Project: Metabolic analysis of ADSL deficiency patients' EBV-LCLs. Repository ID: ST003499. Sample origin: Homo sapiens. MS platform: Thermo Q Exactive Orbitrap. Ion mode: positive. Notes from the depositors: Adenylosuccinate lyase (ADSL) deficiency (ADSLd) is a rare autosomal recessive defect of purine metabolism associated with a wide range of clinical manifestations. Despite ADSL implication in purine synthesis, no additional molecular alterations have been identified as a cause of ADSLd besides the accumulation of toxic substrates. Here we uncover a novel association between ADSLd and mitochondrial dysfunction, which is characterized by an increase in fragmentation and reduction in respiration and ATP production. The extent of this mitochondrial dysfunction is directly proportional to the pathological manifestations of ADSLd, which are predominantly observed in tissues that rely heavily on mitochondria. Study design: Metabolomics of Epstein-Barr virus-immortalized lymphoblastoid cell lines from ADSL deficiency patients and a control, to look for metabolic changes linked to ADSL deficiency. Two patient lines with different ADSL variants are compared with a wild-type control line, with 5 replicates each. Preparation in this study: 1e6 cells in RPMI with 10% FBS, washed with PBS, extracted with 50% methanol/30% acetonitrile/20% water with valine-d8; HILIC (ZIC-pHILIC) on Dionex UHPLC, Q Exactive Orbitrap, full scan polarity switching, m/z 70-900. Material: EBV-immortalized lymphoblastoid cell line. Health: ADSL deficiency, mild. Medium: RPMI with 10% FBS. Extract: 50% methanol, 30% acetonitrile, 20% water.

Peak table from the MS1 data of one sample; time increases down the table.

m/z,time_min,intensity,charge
832.087,13.23,2.1e5,-
830.421,13.23,2.0e5,3
101.072,13.23,8.5e4,-
175.144,13.25,2.7e5,-
263.087,13.25,1.6e5,-
831.089,13.27,2.9e5,3
212.079,13.27,1.6e5,-
622.196,13.27,1.1e5,-
112.051,13.29,3.2e5,-
137.059,13.29,1.7e5,-
156.102,13.29,1.3e5,-
142.939,13.29,1.1e5,-
164.057,13.29,1.1e5,-
262.898,13.29,1.1e5,-
212.106,13.32,3.6e5,-
623.569,13.32,2.1e5,-
249.072,13.32,1.4e5,-
703.503,13.32,1.0e5,-
98.984,13.34,3.7e5,-
623.694,13.34,1.5e5,-
140.071,13.34,1.3e5,-
191.128,13.36,9.3e4,-
300.202,13.38,2.2e5,-
618.325,13.38,1.2e5,-
252.159,13.38,8.9e4,-
712.219,13.40,6.4e5,-
830.922,13.40,3.4e5,-
256.175,13.40,1.3e5,-
168.066,13.40,1.0e5,-
231.134,13.40,9.9e4,-
480.843,13.40,9.6e4,-
237.170,13.40,8.3e4,-
268.104,13.42,1.3e5,-
707.931,13.42,1.1e5,-
452.395,13.42,8.3e4,-
712.934,13.44,1.4e5,-
706.225,13.44,9.2e4,-
225.148,13.44,8.5e4,-
126.074,13.44,8.3e4,-
270.181,13.46,1.8e5,-
251.175,13.46,1.2e5,-
210.170,13.46,1.2e5,-
173.081,13.48,1.1e5,-
171.110,13.48,8.4e4,-
714.809,13.55,2.6e5,-
246.110,13.55,1.3e5,-
310.009,13.55,1.1e5,-
300.892,13.55,8.9e4,-
164.136,13.55,8.4e4,-
714.642,13.57,3.3e5,-
711.932,13.57,2.5e5,-
779.608,13.57,2.4e5,-
270.148,13.57,1.5e5,-
162.076,13.57,1.1e5,-
198.185,13.57,8.3e4,-
262.907,13.59,6.4e5,-
382.866,13.59,2.5e5,-
127.050,13.59,2.1e5,-
715.061,13.59,1.5e5,-
364.203,13.59,9.1e4,-
205.108,13.59,8.6e4,-
164.128,13.61,7.0e5,-
618.199,13.61,9.5e4,-
117.091,13.61,8.9e4,-
779.792,13.63,1.8e5,-
103.087,13.63,1.8e5,-
162.113,13.63,1.2e5,-
606.084,13.63,8.5e4,-
212.087,13.65,2.7e5,-
714.977,13.65,1.8e5,-
237.170,13.65,8.8e4,-
779.519,13.68,1.8e5,-
779.336,13.68,1.4e5,-
212.109,13.70,1.1e5,-
177.087,13.72,1.0e5,-
155.082,13.72,9.7e4,-
444.032,13.74,3.3e5,-
261.121,13.76,4.8e5,1
192.123,13.76,2.0e5,-
280.164,13.76,9.0e4,-
502.002,13.78,5.3e5,1
779.700,13.78,1.9e5,-
714.475,13.78,1.9e5,-
399.145,13.78,1.4e5,-
297.916,13.78,1.0e5,-
506.959,13.78,9.9e4,-
175.108,13.78,9.0e4,-
158.118,13.78,8.3e4,-
484.976,13.80,2.1e5,-
714.893,13.80,2.0e5,-
388.190,13.80,1.2e5,-
155.107,13.80,8.6e4,-
177.102,13.82,8.9e5,1
714.726,13.82,3.6e5,-
714.558,13.82,3.1e5,-
194.118,13.82,3.1e5,-
146.081,13.82,2.1e5,-
174.113,13.82,1.4e5,-
193.134,13.82,1.4e5,-
153.091,13.82,1.3e5,-
